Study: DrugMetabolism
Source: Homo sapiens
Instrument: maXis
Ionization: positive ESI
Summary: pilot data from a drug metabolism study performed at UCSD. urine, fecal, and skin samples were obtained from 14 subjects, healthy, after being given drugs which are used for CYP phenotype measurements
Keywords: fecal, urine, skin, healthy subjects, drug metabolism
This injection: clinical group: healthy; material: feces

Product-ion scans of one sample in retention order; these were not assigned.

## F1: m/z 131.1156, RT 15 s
84.040[7], 84.074[7], 85.080[3], 86.092[16], 87.093[2], 103.021[3], 110.008[4], 113.036[4], 114.049[3], 114.088[68], 116.047[2], 116.068[4], 119.006[2], 122.016[2], 124.084[3], 128.019[6], 131.115[100]

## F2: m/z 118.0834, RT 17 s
83.046[5], 100.073[27], 101.036[3], 101.058[42], 118.083[100]

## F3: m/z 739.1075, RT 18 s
101.058[5], 116.066[7], 118.084[100], 119.085[10], 203.097[6], 252.927[6], 282.938[7], 331.148[7], 363.120[5], 382.075[6], 409.118[9], 497.465[6], 529.118[5], 559.116[6], 566.639[6], 584.500[6], 599.016[9], 620.136[6], 622.023[20], 623.030[14], 716.050[7], 737.025[6]

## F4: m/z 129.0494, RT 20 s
84.043[52], 99.039[10], 129.049[100]

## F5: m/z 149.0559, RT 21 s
77.035[6], 85.043[3], 102.051[10], 104.049[3], 105.029[10], 113.958[5], 120.999[3], 130.048[13], 130.081[3], 133.027[4], 145.048[3], 149.058[100]

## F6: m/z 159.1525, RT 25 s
86.019[8], 86.092[27], 100.070[11], 100.943[10], 106.989[47], 116.973[8], 125.006[18], 126.968[11], 127.995[12], 128.948[8], 140.082[11], 140.105[20], 141.052[10], 142.083[6], 142.120[100], 143.128[10], 144.093[16], 148.978[8]

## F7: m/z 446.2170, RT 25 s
86.093[9], 132.098[100], 136.079[9], 147.072[14], 149.024[7], 149.056[15], 152.055[8], 165.059[13], 225.057[8], 235.109[7], 264.974[7], 267.158[10], 330.039[8], 332.016[9], 333.091[7], 337.096[8], 349.059[11], 353.048[7], 390.950[10], 409.950[7], 415.059[6], 421.066[7]

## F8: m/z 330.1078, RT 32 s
149.057[100], 187.030[12], 191.022[11], 240.070[9], 243.069[8], 249.089[11], 257.010[17], 261.069[6], 263.112[9], 264.106[5], 269.125[10], 295.170[5], 296.970[5], 308.985[7]

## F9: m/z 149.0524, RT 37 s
96.992[42], 105.024[87], 107.046[42], 117.012[35], 119.034[53], 122.020[31], 131.052[52], 132.002[100]

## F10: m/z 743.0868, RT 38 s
122.055[7], 235.130[6], 326.086[7], 445.119[7], 497.084[11], 522.445[8], 540.820[8], 549.014[7], 584.119[13], 591.981[11], 592.424[11], 627.843[7], 636.769[9], 638.813[7], 644.010[100], 644.900[7], 645.043[7], 646.011[10], 659.175[9], 664.046[8], 715.996[8], 743.087[9]

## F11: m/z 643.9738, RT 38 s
312.913[51], 336.020[54], 355.357[91], 375.048[60], 379.923[49], 418.117[49], 440.927[80], 445.153[89], 461.800[57], 472.957[63], 507.515[54], 508.036[60], 523.161[54], 534.516[100], 536.126[60], 563.982[60], 625.036[49], 640.226[91]

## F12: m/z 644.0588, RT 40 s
309.038[58], 312.878[91], 315.127[100], 398.945[60], 423.155[56], 431.086[91], 466.872[44], 470.752[65], 477.997[58], 511.891[65], 516.473[60], 521.335[58], 525.963[47], 528.176[60], 529.734[67], 533.184[60], 537.573[53], 549.448[47], 549.841[40], 580.865[44], 609.376[56], 641.022[44]

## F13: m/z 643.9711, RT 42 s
149.059[64], 334.103[86], 418.987[69], 441.081[50], 450.958[64], 463.173[72], 494.773[50], 530.018[64], 531.870[72], 532.789[44], 543.563[44], 602.017[100], 641.493[50]

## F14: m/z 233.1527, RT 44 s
123.041[32], 132.098[37], 144.955[31], 162.044[54], 168.922[24], 187.132[24], 193.945[42], 195.117[43], 195.948[33], 208.970[28], 210.944[42], 217.056[24], 220.068[32], 233.149[100]

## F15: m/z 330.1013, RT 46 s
105.031[11], 148.954[6], 149.058[100], 150.062[16], 164.035[6], 167.036[6], 174.054[7], 194.038[13], 194.911[6], 229.058[6], 235.049[12], 263.079[9], 279.085[7], 283.091[5], 292.100[7], 300.101[8], 310.130[5], 320.072[9], 321.101[16], 324.972[8], 330.106[8]

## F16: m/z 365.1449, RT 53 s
129.052[68], 232.091[100], 240.023[64], 248.098[100], 268.051[64], 270.869[61], 271.024[89], 300.836[64], 315.056[71], 363.397[86]

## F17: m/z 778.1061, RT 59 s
132.095[5], 157.081[100], 158.085[30], 221.096[8], 230.854[5], 324.993[7], 349.948[5], 392.106[9], 411.940[6], 442.478[7], 466.399[7], 468.447[7], 490.485[8], 536.460[5], 542.137[10], 582.117[7], 588.411[6], 622.014[6], 643.995[6], 645.013[11], 645.797[5], 654.913[6]

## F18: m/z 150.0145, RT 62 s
105.033[100], 128.013[28], 133.030[36], 150.011[26]

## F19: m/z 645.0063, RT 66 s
150.061[18], 277.997[17], 288.920[19], 337.089[19], 337.124[19], 387.052[19], 394.819[18], 397.937[16], 406.875[14], 440.871[22], 511.786[28], 513.010[14], 534.853[19], 567.785[16], 570.988[19], 574.969[29], 603.869[21], 630.703[22], 643.205[31], 643.246[32], 645.003[100]

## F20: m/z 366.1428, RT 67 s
193.080[88], 243.101[100], 251.079[63], 348.391[100], 361.695[50], 363.246[50]

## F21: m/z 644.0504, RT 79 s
255.196[28], 262.924[18], 282.092[22], 308.960[16], 393.922[16], 409.882[27], 414.883[22], 425.031[23], 434.875[35], 469.382[19], 504.101[16], 508.014[16], 509.097[26], 527.946[25], 536.530[17], 538.096[22], 542.984[31], 567.545[19], 601.939[26], 603.014[16], 640.299[22], 641.007[100]

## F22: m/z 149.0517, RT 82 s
84.955[46], 105.028[100], 124.969[63], 130.008[37], 131.925[31], 132.002[44], 137.040[63]

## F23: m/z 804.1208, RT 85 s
182.084[5], 183.097[100], 184.073[7], 184.106[11], 185.100[10], 256.990[5], 282.889[5], 304.202[5], 336.908[4], 489.941[7], 531.916[5], 560.911[5], 573.161[5], 581.769[4], 601.902[4], 629.291[6], 640.567[3], 644.010[19], 645.037[4], 677.813[4], 706.015[3], 725.985[4]

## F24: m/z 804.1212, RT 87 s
183.097[100], 183.123[6], 184.102[13], 207.006[3], 493.533[2], 556.991[2], 640.552[2], 644.024[12], 656.571[3], 695.745[2]

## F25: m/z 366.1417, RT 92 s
183.097[51], 219.112[59], 225.990[68], 243.099[70], 251.107[65], 254.853[59], 278.123[59], 301.123[100], 321.084[57], 326.380[81], 337.024[73], 338.959[59], 345.201[84]

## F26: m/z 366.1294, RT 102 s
83.043[70], 86.092[81], 130.154[100], 181.079[93], 219.965[67], 220.899[85], 277.098[70], 299.092[70], 306.836[81], 325.153[59], 342.996[81]

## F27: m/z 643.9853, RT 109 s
162.027[48], 346.993[32], 451.039[26], 461.121[48], 464.883[26], 494.893[31], 497.020[43], 500.100[26], 521.192[62], 523.922[48], 528.780[34], 549.835[25], 557.411[34], 558.871[35], 589.125[26], 596.899[34], 602.020[100], 603.031[37], 640.994[46], 642.148[38]

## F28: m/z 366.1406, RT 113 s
198.094[11], 226.964[11], 255.056[9], 259.937[11], 294.198[10], 297.158[13], 299.038[11], 303.137[12], 331.161[17], 349.164[8], 364.183[13], 366.138[100]

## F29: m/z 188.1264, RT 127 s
99.075[10], 100.080[5], 114.067[6], 115.108[52], 123.077[6], 124.838[4], 126.106[8], 128.946[6], 134.957[7], 141.884[5], 142.122[44], 143.119[14], 146.965[11], 168.074[7], 169.044[11], 176.040[14], 181.945[14], 182.951[5], 188.125[100]

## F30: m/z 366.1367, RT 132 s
84.034[10], 89.055[16], 120.079[23], 192.147[13], 204.094[18], 214.148[20], 220.147[11], 233.077[15], 243.095[10], 247.143[10], 279.237[13], 282.890[11], 291.112[8], 298.135[9], 317.961[15], 319.090[13], 321.124[27], 347.162[21], 347.209[16], 348.172[13], 350.163[13], 366.141[100]

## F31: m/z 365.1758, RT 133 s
87.038[9], 97.097[11], 126.091[10], 129.101[9], 133.105[10], 153.051[8], 158.117[10], 177.133[14], 195.048[9], 217.079[10], 243.080[8], 252.099[9], 264.972[10], 301.002[11], 317.014[8], 321.114[14], 326.231[9], 327.148[13], 347.169[67], 362.868[9], 363.256[9], 365.170[100]

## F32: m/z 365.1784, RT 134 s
84.077[9], 149.022[10], 179.107[8], 181.044[7], 199.086[8], 214.093[9], 215.940[9], 226.157[10], 250.088[7], 256.064[8], 264.104[11], 289.176[7], 291.126[11], 301.187[8], 318.116[8], 345.230[8], 347.167[49], 347.201[8], 348.173[25], 350.180[9], 363.162[10], 365.178[100]

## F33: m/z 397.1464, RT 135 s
87.096[6], 149.054[6], 159.075[5], 220.095[5], 227.102[6], 233.076[5], 234.082[9], 235.117[7], 249.042[5], 283.070[6], 292.163[6], 307.118[6], 313.071[5], 336.162[6], 338.109[9], 346.130[7], 367.131[7], 373.167[8], 389.737[7], 395.164[7], 395.195[5], 397.149[100]

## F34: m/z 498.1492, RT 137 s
133.048[29], 153.048[14], 185.079[100], 186.083[16], 197.081[12], 209.081[15], 220.071[10], 227.092[23], 232.065[7], 242.996[7], 251.088[10], 268.068[10], 281.098[13], 299.117[9], 317.116[15], 339.130[9], 347.131[12], 351.101[7], 406.114[11], 453.151[9], 471.101[12], 498.147[80]

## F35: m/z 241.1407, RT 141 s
123.080[9], 134.102[9], 141.955[8], 155.973[6], 163.069[12], 172.001[7], 180.058[9], 211.110[10], 222.119[12], 229.047[11], 239.128[8], 241.144[100]

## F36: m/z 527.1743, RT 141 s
129.101[6], 173.129[5], 203.134[6], 234.993[5], 237.104[4], 246.008[5], 288.144[7], 329.088[19], 330.947[6], 337.107[7], 357.162[6], 366.211[5], 394.077[6], 408.899[6], 425.140[4], 443.014[4], 450.651[5], 452.177[4], 524.220[6], 525.144[5], 525.237[8], 527.174[100]

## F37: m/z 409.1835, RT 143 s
137.092[3], 147.047[4], 207.060[3], 235.097[5], 237.158[3], 241.040[6], 250.078[5], 253.093[5], 259.059[6], 274.114[3], 275.916[3], 276.098[4], 285.065[3], 319.180[3], 326.115[5], 352.657[3], 363.067[3], 371.083[4], 377.152[3], 388.134[3], 407.191[26], 409.183[100]

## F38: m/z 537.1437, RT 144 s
149.057[5], 181.049[9], 205.016[17], 223.027[38], 224.041[3], 241.035[22], 242.041[3], 258.005[4], 259.050[3], 267.154[3], 271.028[5], 302.172[3], 325.101[4], 333.198[3], 353.184[3], 371.081[100], 372.083[21], 373.081[4], 373.109[3], 389.089[18], 390.093[6], 535.108[4]

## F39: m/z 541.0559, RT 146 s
156.009[38], 157.012[2], 158.008[2], 181.051[3], 269.130[3], 271.031[100], 271.122[2], 272.031[15], 273.028[6], 281.144[3], 283.149[7], 326.991[3], 433.090[2], 539.263[2]

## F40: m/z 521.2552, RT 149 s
86.094[5], 143.078[6], 157.133[4], 177.091[4], 207.140[8], 229.111[5], 256.141[6], 279.098[5], 283.145[7], 320.654[7], 337.010[5], 338.100[6], 342.981[5], 384.104[5], 388.129[5], 407.082[5], 433.163[6], 440.165[6], 473.929[4], 519.246[5], 519.328[4], 521.259[100]

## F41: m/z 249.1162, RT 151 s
115.051[40], 125.092[39], 128.071[61], 129.064[76], 153.049[35], 157.077[35], 159.082[100], 161.097[42], 174.064[37], 174.129[42], 179.009[37], 187.075[44], 189.090[79], 204.046[94], 209.022[42], 209.114[42], 215.016[52], 216.083[40], 227.035[50], 229.127[40], 232.128[35], 234.083[63]

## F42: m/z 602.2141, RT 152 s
172.052[5], 222.129[6], 249.112[100], 250.116[26], 251.124[8], 251.151[6], 267.054[5], 267.120[26], 268.120[7], 269.146[6], 320.098[6], 357.696[6], 365.128[5], 366.147[9], 443.174[8], 474.542[6], 476.169[5], 489.123[5], 503.131[5], 521.185[22], 590.196[6], 602.215[48]

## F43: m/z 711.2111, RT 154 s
107.085[7], 231.031[8], 252.168[9], 267.152[5], 337.101[9], 348.269[6], 365.140[6], 367.109[7], 401.139[6], 419.756[6], 427.255[8], 448.100[5], 464.165[6], 467.091[8], 471.186[5], 488.197[7], 532.618[7], 549.156[16], 549.435[7], 555.098[7], 571.606[8], 711.210[100]

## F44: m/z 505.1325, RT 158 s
149.010[6], 154.940[4], 191.145[15], 193.146[4], 209.147[8], 256.141[4], 259.082[8], 267.154[4], 268.129[4], 268.164[4], 342.839[5], 346.903[4], 360.103[7], 363.163[4], 431.162[4], 459.197[5], 459.324[6], 470.231[6], 475.112[4], 502.241[7], 503.145[6], 505.130[100]

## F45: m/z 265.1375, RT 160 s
99.039[49], 126.089[52], 190.059[32], 195.958[41], 197.002[27], 198.143[46], 204.093[29], 235.072[30], 249.110[100], 256.994[29]

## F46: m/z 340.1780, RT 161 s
139.113[7], 163.070[8], 166.086[10], 171.128[5], 177.049[5], 181.045[20], 181.076[5], 182.967[7], 194.075[5], 198.006[6], 208.090[5], 216.014[5], 244.968[5], 246.143[4], 259.112[5], 297.111[5], 313.026[5], 318.666[5], 331.175[5], 337.103[11], 338.109[76], 340.179[100]

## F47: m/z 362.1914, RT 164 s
93.054[3], 133.082[4], 143.105[3], 144.073[3], 149.059[3], 151.035[2], 163.071[5], 195.111[2], 204.031[2], 235.091[3], 243.172[2], 262.086[3], 267.089[3], 281.112[3], 315.044[2], 315.139[2], 320.036[2], 325.051[3], 341.105[2], 359.688[3], 360.181[2], 362.191[100]

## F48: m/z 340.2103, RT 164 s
89.058[12], 102.065[16], 111.071[8], 124.078[8], 133.085[23], 138.086[6], 155.098[15], 163.074[7], 177.099[7], 182.087[8], 192.028[12], 193.042[7], 199.125[7], 206.080[8], 234.112[7], 252.152[7], 265.142[7], 267.162[11], 284.122[7], 319.095[11], 326.213[7], 338.107[100]

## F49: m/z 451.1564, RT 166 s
132.044[4], 184.151[4], 187.006[4], 197.037[4], 217.017[3], 223.024[5], 238.104[5], 247.080[3], 260.066[4], 261.081[4], 283.132[6], 287.014[4], 311.074[4], 329.139[4], 341.117[4], 344.989[5], 358.082[3], 366.966[3], 405.182[4], 413.962[4], 449.217[7], 451.156[100]

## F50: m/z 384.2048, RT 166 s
89.055[8], 101.055[7], 135.083[7], 142.057[6], 147.077[7], 156.041[7], 162.134[6], 177.091[7], 211.143[7], 217.099[7], 218.039[8], 221.152[6], 253.113[6], 267.958[7], 278.131[7], 307.216[7], 339.024[9], 341.087[8], 365.167[11], 377.679[12], 381.192[11], 384.202[100]

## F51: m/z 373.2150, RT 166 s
89.060[10], 95.080[9], 109.098[8], 120.056[5], 133.095[14], 135.077[6], 135.115[23], 138.099[5], 141.083[5], 144.078[5], 149.130[10], 155.094[5], 166.091[5], 175.144[24], 193.159[43], 194.163[8], 211.168[100], 212.170[15], 239.054[5], 259.972[6], 281.167[6], 310.195[6]

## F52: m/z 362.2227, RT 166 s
87.040[39], 89.062[100], 121.097[25], 133.083[92], 135.113[32], 155.097[41], 161.090[30], 163.062[37], 168.101[43], 175.128[25], 232.131[29], 244.949[32], 253.014[23], 259.130[31], 263.093[25], 268.097[28], 282.120[46], 293.178[43], 317.092[33], 334.143[41], 340.153[31], 360.182[28]

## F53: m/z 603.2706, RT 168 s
227.058[7], 245.070[11], 263.080[11], 415.163[100], 416.167[26], 417.167[4], 433.175[6]

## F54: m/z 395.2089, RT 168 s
89.059[5], 122.062[6], 130.046[4], 163.084[4], 166.089[4], 168.131[4], 180.101[5], 183.105[6], 188.104[7], 190.131[4], 211.090[9], 227.079[5], 245.069[6], 263.068[9], 310.218[4], 337.103[4], 355.097[4], 377.143[4], 384.246[5], 393.187[13], 393.236[5], 395.205[100]

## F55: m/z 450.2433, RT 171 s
87.049[1], 90.057[1], 133.084[3], 144.075[2], 147.076[2], 166.091[2], 177.113[3], 188.098[2], 232.129[2], 254.143[2], 276.154[1], 283.158[2], 350.089[1], 439.205[1], 439.248[3], 439.749[3], 440.248[2], 447.243[5], 447.734[7], 448.184[3], 448.250[2], 450.243[100]

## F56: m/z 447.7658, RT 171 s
89.057[26], 146.089[42], 154.067[33], 166.088[100], 181.049[50], 202.111[28], 243.152[40], 263.163[28], 312.112[26], 329.052[33], 333.104[26], 343.017[37], 352.104[28], 359.096[25], 428.225[30], 432.652[26], 433.758[27], 439.239[41], 440.141[44], 443.230[28], 444.903[26], 447.760[35]

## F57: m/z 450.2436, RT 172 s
89.058[11], 111.069[6], 133.084[32], 157.131[6], 175.091[10], 177.108[31], 181.056[6], 188.097[11], 199.123[16], 216.077[6], 218.121[7], 242.942[6], 255.034[6], 264.180[7], 279.118[6], 299.066[6], 318.052[7], 342.180[6], 372.977[8], 378.033[6], 447.242[8], 450.242[100]

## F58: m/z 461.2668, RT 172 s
85.059[13], 89.057[45], 122.051[11], 133.083[100], 144.075[65], 165.088[13], 166.088[56], 177.113[68], 178.115[21], 182.054[10], 188.104[61], 210.118[31], 215.070[10], 221.134[17], 230.131[14], 232.132[21], 254.145[12], 332.054[11], 366.959[11], 428.205[12], 459.161[13], 459.228[18]

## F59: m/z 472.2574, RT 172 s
133.085[4], 144.077[3], 185.126[2], 198.122[2], 231.093[2], 232.074[3], 232.122[3], 279.068[2], 285.071[2], 330.173[2], 405.063[2], 417.193[2], 431.706[2], 436.243[2], 448.747[3], 454.781[2], 469.244[4], 469.747[7], 469.783[2], 470.221[3], 470.268[3], 472.258[100]

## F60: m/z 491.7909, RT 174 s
89.054[53], 106.072[29], 131.094[32], 133.085[94], 144.077[29], 166.089[28], 177.111[100], 210.118[61], 221.140[38], 232.128[39], 265.168[36], 267.056[41], 331.153[28], 337.101[34], 359.940[29], 364.689[35], 398.949[52], 425.738[32], 460.488[37], 473.326[40], 483.535[35], 490.228[33]

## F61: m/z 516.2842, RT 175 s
89.055[6], 131.086[3], 133.084[3], 135.112[2], 166.089[2], 177.115[2], 188.094[3], 188.102[4], 191.142[2], 192.143[2], 209.155[2], 210.157[3], 211.168[5], 233.073[5], 263.146[2], 273.282[2], 479.527[3], 481.288[2], 513.276[8], 513.779[6], 514.298[6], 516.281[100]

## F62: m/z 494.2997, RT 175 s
89.055[53], 133.082[62], 146.086[12], 160.984[14], 177.111[48], 178.999[13], 199.124[16], 221.141[21], 249.044[25], 267.054[68], 281.140[12], 283.150[11], 285.019[24], 285.067[87], 301.094[21], 303.031[100], 304.040[17], 305.017[13], 311.081[19], 312.137[11], 459.131[52], 460.140[16]

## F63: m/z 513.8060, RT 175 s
133.086[16], 166.090[31], 177.108[24], 188.101[28], 191.141[19], 193.971[15], 211.168[18], 230.069[29], 232.127[23], 233.078[100], 234.082[25], 238.998[15], 265.011[16], 283.023[20], 300.990[47], 302.987[19], 365.027[22], 408.115[20], 498.991[16], 505.292[27], 512.224[15], 512.256[16]
